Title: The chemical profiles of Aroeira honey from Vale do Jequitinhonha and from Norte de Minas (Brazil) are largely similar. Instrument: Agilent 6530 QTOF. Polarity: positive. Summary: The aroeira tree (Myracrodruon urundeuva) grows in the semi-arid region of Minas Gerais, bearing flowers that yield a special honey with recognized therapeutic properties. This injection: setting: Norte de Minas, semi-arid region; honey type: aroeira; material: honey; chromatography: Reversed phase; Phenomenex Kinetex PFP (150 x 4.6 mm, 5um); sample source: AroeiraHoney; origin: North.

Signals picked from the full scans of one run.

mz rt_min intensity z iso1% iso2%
114.093 8.69 2.3e3 - - -
170.066 8.69 1.3e3 - - -
170.996 8.69 1.3e3 - - -
303.145 8.69 1.2e3 - - -
179.071 8.69 1.1e3 - - -
293.154 8.69 1.0e3 - - -
256.108 8.70 3.1e3 - - -
287.105 8.70 1.8e3 - - -
329.171 8.70 1.5e3 - - -
122.054 8.70 1.3e3 - - -
349.101 8.70 1.0e3 - - -
304.130 8.71 2.2e3 - - -
275.047 8.71 1.3e3 - - -
162.113 8.71 9.9e2 - - -
347.083 8.72 1.3e3 - - -
441.804 8.72 1.3e3 - - -
353.304 8.73 1.4e3 - - -
365.172 8.73 1.0e3 - - -
223.065 8.73 9.8e2 - - -
271.109 8.74 2.7e3 - - -
211.087 8.74 2.6e3 - - -
260.066 8.74 1.3e3 - - -
225.110 8.74 1.2e3 - - -
272.111 8.74 1.2e3 - - -
134.942 8.74 1.2e3 - - -
332.134 8.74 1.1e3 - - -
290.171 8.75 1.4e3 - - -
197.074 8.75 1.1e3 - - -
279.159 8.75 1.4e3 - - -
263.140 8.75 1.1e3 - - -
155.154 8.76 4.0e3 - - -
137.964 8.76 1.5e3 - - -
136.112 8.76 1.2e3 - - -
376.101 8.77 1.1e3 - - -
105.034 8.78 1.5e3 - - -
283.112 8.78 1.3e3 - - -
126.968 8.78 1.3e3 - - -
127.074 8.78 1.3e3 - - -
273.185 8.78 1.1e3 - - -
124.040 8.78 1.0e3 - - -
499.144 8.79 2.9e3 - - -
114.091 8.79 2.4e3 - - -
127.038 8.79 1.2e3 - - -
279.162 8.79 1.2e3 - - -
313.122 8.79 1.0e3 - - -
266.130 8.80 3.5e3 - - -
151.112 8.81 2.0e3 - - -
303.145 8.81 1.4e3 - - -
217.104 8.81 1.1e3 - - -
111.044 8.81 1.1e3 - - -
123.117 8.81 1.6e3 - - -
465.187 8.81 1.4e3 - - -
376.095 8.81 1.4e3 - - -
187.133 8.81 1.1e3 - - -
273.122 8.81 1.0e3 - - -
169.123 8.82 1.9e3 - - -
207.030 8.82 1.4e3 - - -
279.067 8.82 1.4e3 - - -
376.197 8.82 1.3e3 - - -
271.083 8.82 1.2e3 - - -
113.059 8.82 1.1e3 - - -
349.135 8.82 1.1e3 - - -
243.092 8.83 1.6e3 - - -
943.995 8.83 1.4e3 - - -
207.034 8.83 1.0e3 - - -
209.115 8.84 3.1e3 - - -
109.100 8.84 2.4e3 - - -
387.146 8.84 1.5e3 - - -
211.148 8.84 1.1e3 - - -
201.119 8.84 1.0e3 - - -
210.962 8.85 1.7e3 - - -
347.083 8.85 1.3e3 - - -
240.978 8.85 1.2e3 - - -
178.088 8.85 1.2e3 - - -
345.043 8.85 1.0e3 - - -
208.990 8.86 4.1e3 - - -
238.979 8.86 2.6e3 - - -
119.050 8.86 1.4e3 - - -
225.000 8.86 1.3e3 - - -
341.064 8.86 1.3e3 - - -
290.162 8.86 1.2e3 - - -
136.076 8.86 4.2e3 - - -
369.082 8.86 3.0e3 - - -
414.271 8.86 2.6e3 1 22 -
569.148 8.86 2.4e3 1 46 -
449.076 8.86 2.3e3 - - -
401.075 8.86 2.0e3 - - -
501.048 8.86 1.9e3 - - -
623.078 8.86 1.9e3 - - -
143.047 8.86 1.7e3 - - -
244.944 8.86 1.5e3 - - -
360.108 8.86 1.5e3 - - -
123.044 8.86 1.5e3 - - -
228.033 8.86 1.5e3 - - -
357.117 8.86 1.5e3 - - -
538.139 8.86 1.2e3 - - -
371.081 8.86 1.1e3 - - -
160.992 8.86 1.0e3 - - -
425.053 8.87 4.4e3 1 27 -
403.071 8.87 4.2e3 - - -
